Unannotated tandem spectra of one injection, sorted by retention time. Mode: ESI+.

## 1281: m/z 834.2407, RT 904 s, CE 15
Product m/z: 110.0718 136.0758 147.0643 207.0348 208.0374 221.0845 223.0821 266.9974 267.0050 268.9952 281.0498 282.0428 282.0531 283.0447 283.0532 341.0138 342.0215 355.0694 356.0687 357.0676 430.0905 666.0984 776.3878 792.9534 829.5358 830.0412 830.4243 831.4977
Int.: 14.9 19.4 26.0 14.1 14.2 56.2 14.4 43.3 10.9 9.8 100.0 10.7 34.9 10.5 18.8 21.6 13.5 85.7 53.6 41.5 10.3 9.9 9.7 12.9 11.6 10.8 11.7 18.0

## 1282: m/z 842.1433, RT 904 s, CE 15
Product m/z: 120.0817 129.1017 136.0773 155.0803 183.1531 255.9658 334.0380 656.5369 695.3526 725.6066 726.8608 730.5959 732.9866 740.0128 759.9974 764.7945 771.0991 779.4005 785.7694 787.9410 804.2203 813.4180 814.9789 818.2260 821.2847 830.3941 837.5250 838.3846
Int.: 75.9 100.0 65.6 44.1 41.9 40.7 52.6 37.9 51.1 41.9 45.1 54.2 47.8 69.6 91.7 45.5 74.7 39.9 41.1 40.3 38.3 41.1 42.3 38.7 46.8 44.7 38.3 64.8

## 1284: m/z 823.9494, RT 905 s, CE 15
Product m/z: 129.1007 129.1051 136.0769 677.6381 678.0334 706.3754 716.2602 716.5065 717.4158 725.7468 730.6588 739.5860 747.2695 763.6564 766.6936 772.3175 774.4045 777.0369 779.8209 781.3984 782.6018 788.9474 790.2775 792.6248 810.6646 811.2659 817.4115 822.2285
Int.: 40.7 28.9 28.8 41.1 32.4 29.0 33.4 35.1 33.4 49.5 41.1 31.1 41.5 33.4 39.8 44.5 29.8 37.1 38.1 35.4 50.8 46.5 33.8 33.8 85.0 43.8 100.0 36.1

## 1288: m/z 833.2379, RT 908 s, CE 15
Product m/z: 147.0659 149.0451 207.0318 221.0838 222.0832 223.0787 266.9976 267.9996 281.0502 282.0504 283.0454 283.0521 326.9664 341.0166 342.0170 355.0695 356.0704 357.0646 357.0715 400.9807 415.0343 417.0312 429.0883 431.0827 503.0988 726.6049 831.2233 833.2429
Int.: 20.6 7.3 14.6 52.7 10.0 6.2 39.5 9.1 61.8 25.0 14.6 6.5 9.0 34.3 12.0 100.0 39.0 12.1 7.3 7.6 9.0 4.7 7.8 4.9 4.3 8.2 5.2 13.1

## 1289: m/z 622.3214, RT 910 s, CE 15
Product m/z: 114.1031 116.0696 120.0797 127.0372 129.1026 195.0749 209.0852 242.0787 245.0749 283.1748 367.8635 382.7391 394.1595 462.8877 489.2144 495.2600 520.8102 527.2732 547.2991 560.8101 571.3334 572.8663 585.7568 586.5433 588.3060 589.3309 603.5439 613.3011
Int.: 39.3 46.9 76.1 52.1 100.0 41.0 39.3 39.3 45.3 56.4 61.5 45.3 37.6 81.2 41.0 43.6 52.1 87.2 47.0 53.0 47.9 57.3 41.0 37.6 41.9 78.6 96.6 59.0

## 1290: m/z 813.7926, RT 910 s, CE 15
Product m/z: 102.0566 130.0488 136.0767 149.1669 171.0767 184.0743 410.8581 456.0807 633.7096 714.4272 715.0865 729.8608 734.9036 763.3915 773.4147 778.2197 779.2089 782.0944 787.3666 792.1992 792.8732 794.6833 794.8814 797.9306 801.4218 805.0635 805.4294 810.2538
Int.: 51.9 50.4 80.5 47.4 53.4 100.0 56.4 46.6 46.6 55.6 77.4 48.9 48.9 54.9 54.9 54.2 56.4 47.4 77.4 48.9 51.1 48.1 70.3 57.9 56.4 54.9 73.7 64.6

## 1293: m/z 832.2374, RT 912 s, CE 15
Product m/z: 147.0660 149.0460 207.0313 221.0836 222.0845 265.0178 266.9982 267.9953 268.9965 281.0510 282.0506 283.0417 283.0504 324.9879 326.9641 341.0162 342.0175 343.0136 355.0685 356.0694 357.0668 400.9835 402.9825 415.0354 416.0338 429.0848 503.1084 832.2347
Int.: 20.3 5.8 20.8 49.2 12.8 4.4 38.0 5.8 6.0 84.1 22.0 3.6 4.8 4.2 13.3 26.6 9.9 5.7 100.0 30.7 16.1 12.0 3.4 10.9 4.7 7.6 4.8 13.1

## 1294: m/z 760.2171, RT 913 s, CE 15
Product m/z: 147.0661 207.0325 221.0847 222.0851 223.0817 266.9999 268.0018 281.0506 282.0519 283.0480 284.0483 324.9850 326.9668 327.9637 341.0163 342.0153 342.0244 343.0143 355.0680 356.0697 415.0391 416.0312 416.0389 417.0337 430.0907 504.1057 505.1035 760.2083
Int.: 26.7 23.4 36.6 12.6 11.6 13.9 8.3 100.0 68.1 60.4 8.3 7.4 21.1 10.5 44.8 18.5 10.5 29.2 21.2 20.2 10.6 8.7 6.5 11.1 16.9 7.4 15.6 11.5

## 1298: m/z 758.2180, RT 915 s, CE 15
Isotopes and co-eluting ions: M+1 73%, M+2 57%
Product m/z: 147.0653 148.0656 149.0453 207.0298 207.0356 221.0844 222.0856 265.0204 266.9995 281.0506 282.0515 283.0492 324.9872 326.9646 341.0168 342.0170 343.0162 355.0689 356.0660 356.0747 415.0346 416.0344 429.0887 430.0862 503.1062 504.1121 505.1035 758.2180
Int.: 26.2 3.3 7.5 11.5 6.6 23.4 5.0 3.8 9.6 100.0 23.8 13.4 5.3 20.0 45.2 11.7 7.2 17.0 4.0 3.9 15.3 5.4 12.3 5.7 11.4 3.7 5.2 7.2

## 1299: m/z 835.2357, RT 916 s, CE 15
Product m/z: 147.0665 149.0464 207.0322 208.0319 221.0847 222.0824 222.0900 223.0786 223.0847 266.9991 267.9977 268.9964 281.0498 282.0503 283.0487 284.0473 326.9682 341.0184 342.0125 343.0151 355.0696 356.0717 357.0672 358.0672 402.9780 416.0376 417.0361 835.2375
Int.: 27.6 8.8 29.0 10.1 62.8 25.0 7.6 9.3 9.9 37.0 14.2 21.1 80.5 57.7 65.9 7.1 7.8 33.6 7.2 31.8 81.7 67.5 100.0 31.5 8.6 7.4 15.6 25.9

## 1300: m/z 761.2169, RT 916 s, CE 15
Product m/z: 147.0659 149.0457 149.0631 207.0320 209.0311 221.0841 222.0842 223.0836 281.0506 282.0513 283.0476 284.0493 328.9617 341.0117 341.0191 342.0164 342.0241 343.0154 344.0128 355.0691 357.0732 416.0360 417.0346 418.0315 429.0852 431.0825 505.1112 761.2215
Int.: 29.1 10.4 12.2 28.5 9.2 41.8 26.2 12.2 100.0 60.4 81.7 15.8 21.2 11.6 37.2 20.0 12.8 34.8 16.6 13.4 9.8 18.0 16.9 9.4 11.5 12.6 15.1 17.5

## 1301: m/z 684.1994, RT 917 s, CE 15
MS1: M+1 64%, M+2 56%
Product m/z: 147.0659 148.0657 149.0440 207.0326 208.0329 209.0287 221.0848 222.0847 266.9985 267.9973 281.0495 282.0545 324.9863 341.0177 342.0165 343.0158 344.0142 355.0623 355.0703 356.0649 356.0764 357.0640 400.9805 400.9914 429.0867 430.0894 431.0861 684.1922
Int.: 34.5 7.0 8.3 44.6 10.9 4.5 45.3 6.4 34.2 8.0 28.1 6.1 16.4 100.0 41.0 16.4 4.5 14.2 41.5 6.2 7.5 6.6 7.2 4.6 52.2 17.2 14.4 9.6

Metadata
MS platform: Waters SYNAPT G2-S
